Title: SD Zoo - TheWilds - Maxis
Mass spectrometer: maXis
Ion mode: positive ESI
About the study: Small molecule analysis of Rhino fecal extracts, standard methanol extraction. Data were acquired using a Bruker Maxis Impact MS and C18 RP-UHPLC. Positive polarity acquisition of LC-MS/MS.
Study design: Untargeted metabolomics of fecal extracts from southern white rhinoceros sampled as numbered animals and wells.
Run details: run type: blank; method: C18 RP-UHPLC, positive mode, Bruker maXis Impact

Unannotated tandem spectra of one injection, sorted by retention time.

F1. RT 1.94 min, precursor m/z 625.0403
623.031	20
622.028	100
558.018	5
540.006	12
477.989	5

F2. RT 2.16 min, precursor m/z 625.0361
623.032	21
622.029	100
558.017	4
540.007	12
477.990	5

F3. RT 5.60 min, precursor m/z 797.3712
795.437	6
794.432	18
793.435	8
439.191	4
438.197	20
437.194	100
385.174	6
381.188	4
123.042	5

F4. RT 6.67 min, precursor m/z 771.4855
771.487	100
237.110	4
211.094	5
209.084	4
179.069	5

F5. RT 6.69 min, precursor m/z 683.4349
683.435	100
681.329	5
327.155	3
311.135	3
239.122	3
223.091	3
209.082	4
197.076	3
181.088	5
123.041	5

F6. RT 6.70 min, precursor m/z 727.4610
727.459	100
425.212	6
423.202	5
385.181	6
381.192	8
255.120	5
179.068	7
123.040	9

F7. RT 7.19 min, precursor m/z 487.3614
487.360	100
283.115	3
279.123	4
197.077	4
183.069	6
181.085	10
169.085	3
123.043	5
113.059	3
107.083	3

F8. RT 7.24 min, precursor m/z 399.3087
399.310	100
340.363	16
209.077	7
197.078	9
193.086	6
181.094	7
135.082	6
123.039	6
113.058	5
87.047	8

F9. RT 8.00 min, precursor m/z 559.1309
559.132	100
311.151	6
255.116	10
237.113	10
235.134	6
197.078	9
181.085	12
137.055	8
123.041	12
97.066	7

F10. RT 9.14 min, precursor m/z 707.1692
707.168	100
403.199	5
329.162	5
295.153	4
237.106	4
197.081	8
193.085	4
181.083	5
137.058	6
123.042	6

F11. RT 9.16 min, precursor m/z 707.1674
707.167	100
705.356	6
385.184	4
357.069	6
329.155	7
327.139	5
255.124	5
237.107	4
197.079	5
123.042	11

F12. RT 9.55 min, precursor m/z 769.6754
769.672	100
267.091	12
247.013	18
229.000	32
214.990	11
213.007	27
210.990	11
197.012	22
194.996	21
179.003	11

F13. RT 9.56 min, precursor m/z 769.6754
769.676	100
281.106	13
267.120	12
247.010	17
237.110	17
229.002	28
214.984	19
213.006	16
197.011	19
194.996	22

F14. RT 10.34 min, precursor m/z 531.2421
529.263	32
271.117	42
267.122	37
255.118	52
211.095	31
197.079	71
181.084	55
179.068	29
137.058	39
123.042	100

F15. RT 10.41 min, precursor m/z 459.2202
329.159	37
269.136	57
255.121	88
237.111	36
197.078	59
195.098	40
183.063	59
181.082	85
137.057	88
123.041	100

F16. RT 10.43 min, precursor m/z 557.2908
295.150	43
237.109	30
235.129	29
223.094	43
209.078	32
197.078	42
195.100	46
181.084	100
137.057	35
123.042	74

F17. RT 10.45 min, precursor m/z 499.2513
295.152	49
255.122	61
251.125	36
237.108	47
235.130	35
197.078	68
195.100	54
181.083	90
137.057	52
123.042	100

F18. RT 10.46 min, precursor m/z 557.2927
557.293	38
311.145	47
295.151	42
235.131	39
197.079	43
195.098	100
181.083	95
179.069	41
137.057	53
123.042	95

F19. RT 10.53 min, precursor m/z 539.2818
539.279	35
295.153	41
293.137	31
251.125	38
237.109	48
235.131	47
223.093	33
195.100	34
181.083	61
123.042	100

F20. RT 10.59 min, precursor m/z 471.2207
267.121	33
255.121	32
237.108	33
223.093	33
209.079	62
197.078	37
181.084	59
165.054	24
137.057	31
123.043	100

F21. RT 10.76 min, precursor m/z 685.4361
685.436	100
385.186	3
329.158	4
295.152	2
255.120	4
209.080	2
197.078	5
181.084	4
137.057	5
123.042	5

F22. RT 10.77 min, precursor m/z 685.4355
685.436	100
385.182	2
329.159	4
255.121	3
237.112	2
197.078	3
195.099	3
181.083	2
137.057	3
123.042	3

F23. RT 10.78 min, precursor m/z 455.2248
455.222	51
267.120	64
255.121	42
223.093	42
209.079	72
197.078	41
183.063	50
181.084	65
137.058	69
123.042	100

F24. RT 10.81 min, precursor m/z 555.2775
295.150	38
237.110	58
223.096	40
209.078	48
197.079	37
195.098	36
181.084	88
179.104	39
137.057	52
123.042	100

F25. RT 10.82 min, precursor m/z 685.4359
685.436	100
381.188	1
329.159	2
255.120	2
237.112	1
197.078	1
195.097	1
181.081	1
137.057	1
123.042	2

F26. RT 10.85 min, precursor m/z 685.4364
685.436	100
385.185	1
329.153	1
323.149	1
255.120	2
237.111	1
209.078	1
197.079	1
181.083	1
123.043	2

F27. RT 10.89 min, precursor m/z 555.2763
555.280	40
295.153	52
255.122	41
237.109	71
235.129	43
197.079	53
195.100	66
181.083	81
137.057	40
123.041	100

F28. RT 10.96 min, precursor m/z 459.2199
329.157	35
269.136	58
255.119	100
237.108	31
197.080	56
193.083	31
183.064	54
181.085	70
137.057	74
123.041	80

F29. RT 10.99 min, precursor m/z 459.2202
329.158	37
269.135	58
255.121	100
237.109	31
197.079	46
195.098	29
183.064	79
181.084	57
137.057	80
123.042	87

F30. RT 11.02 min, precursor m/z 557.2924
557.291	53
313.161	43
295.152	62
255.121	43
237.110	40
221.117	37
195.099	56
193.084	39
181.084	82
123.042	100

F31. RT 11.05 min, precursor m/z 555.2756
553.287	35
295.152	45
237.110	67
235.131	34
195.098	40
193.083	33
181.084	70
179.070	45
137.057	60
123.042	100

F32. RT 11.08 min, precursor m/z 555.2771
295.151	50
255.121	44
237.109	75
209.077	35
197.079	48
195.097	35
193.085	39
181.083	69
137.058	48
123.042	100

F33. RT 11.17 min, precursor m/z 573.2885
573.288	32
329.158	68
255.121	53
237.110	45
209.080	37
197.080	49
195.100	41
181.085	70
137.059	42
123.042	100

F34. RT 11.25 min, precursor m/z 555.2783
295.153	30
251.128	34
237.109	43
209.077	30
197.079	47
195.098	33
181.083	74
179.068	29
137.058	49
123.042	100

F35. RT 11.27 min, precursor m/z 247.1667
191.069	6
165.111	5
149.088	3
148.087	23
125.089	14
124.087	100
107.059	8

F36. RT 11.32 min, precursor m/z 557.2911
557.289	38
295.152	39
255.120	44
253.141	37
237.109	62
197.077	54
195.099	71
181.084	100
137.057	67
123.042	94

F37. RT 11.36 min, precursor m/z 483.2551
295.149	44
255.120	39
237.110	93
235.130	36
223.094	46
209.078	38
195.098	37
181.084	82
179.068	41
123.042	100

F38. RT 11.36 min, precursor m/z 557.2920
295.152	46
255.119	59
251.125	42
237.110	58
235.132	46
209.078	47
195.098	49
181.084	100
137.058	56
123.042	84

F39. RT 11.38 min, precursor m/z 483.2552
483.254	51
481.274	45
295.151	67
255.121	48
237.108	83
223.094	64
209.078	53
193.084	47
181.083	99
123.042	100

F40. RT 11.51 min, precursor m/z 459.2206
329.158	32
269.136	33
255.120	79
197.078	44
195.100	23
183.063	44
181.084	47
138.064	26
137.057	50
123.041	100

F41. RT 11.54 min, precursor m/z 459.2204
329.158	35
269.137	55
255.119	85
253.141	20
197.079	41
183.064	56
181.083	44
137.057	40
123.042	100
121.062	22

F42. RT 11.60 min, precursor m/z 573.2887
329.159	47
313.163	32
295.152	33
255.122	66
209.078	50
197.079	59
195.099	38
181.083	97
137.058	51
123.041	100

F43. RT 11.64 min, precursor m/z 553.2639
551.635	56
550.630	100
295.150	30
237.110	34
209.079	28
195.099	28
193.084	32
181.083	46
137.058	28
123.042	58

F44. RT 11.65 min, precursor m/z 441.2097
255.120	53
251.126	34
237.145	35
237.110	65
209.078	35
195.099	36
183.064	43
181.083	75
137.056	36
123.042	100

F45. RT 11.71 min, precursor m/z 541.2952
539.286	47
295.152	63
237.111	69
235.131	40
223.095	45
209.078	39
195.100	53
181.084	83
177.089	38
123.042	100

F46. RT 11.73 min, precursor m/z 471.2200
469.244	28
267.121	45
251.127	29
223.095	40
209.078	77
197.080	36
195.098	37
181.084	72
137.059	38
123.042	100

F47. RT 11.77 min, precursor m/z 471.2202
255.122	30
223.095	32
209.078	56
197.080	35
195.099	27
181.083	74
179.105	26
179.067	31
137.056	36
123.042	100

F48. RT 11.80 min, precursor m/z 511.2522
509.271	40
267.120	50
237.111	66
223.093	47
209.078	68
197.080	46
193.084	33
181.084	66
137.058	49
123.041	100

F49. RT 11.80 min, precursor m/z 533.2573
255.122	58
223.095	31
211.094	32
209.079	30
197.078	64
195.097	32
181.082	48
179.066	27
137.057	56
123.042	100

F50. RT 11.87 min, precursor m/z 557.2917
557.297	38
295.152	37
255.119	33
237.111	47
197.080	38
193.086	38
181.083	80
177.089	40
137.057	52
123.042	100

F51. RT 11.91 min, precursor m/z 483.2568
483.253	40
295.153	46
237.110	86
235.131	37
223.094	51
209.078	40
183.063	37
181.083	87
137.058	42
123.042	100

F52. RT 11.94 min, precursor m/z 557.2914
313.161	36
295.150	37
255.121	53
237.110	57
223.094	40
197.078	47
195.098	50
181.084	98
137.056	45
123.041	100

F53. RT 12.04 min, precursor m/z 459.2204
329.155	26
269.136	73
255.120	100
237.111	27
197.078	42
183.062	56
181.084	51
137.058	60
123.042	82
121.062	25

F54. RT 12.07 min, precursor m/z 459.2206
329.155	43
269.135	56
255.119	88
237.111	34
197.078	49
195.098	36
183.062	73
181.085	56
137.059	72
123.042	100
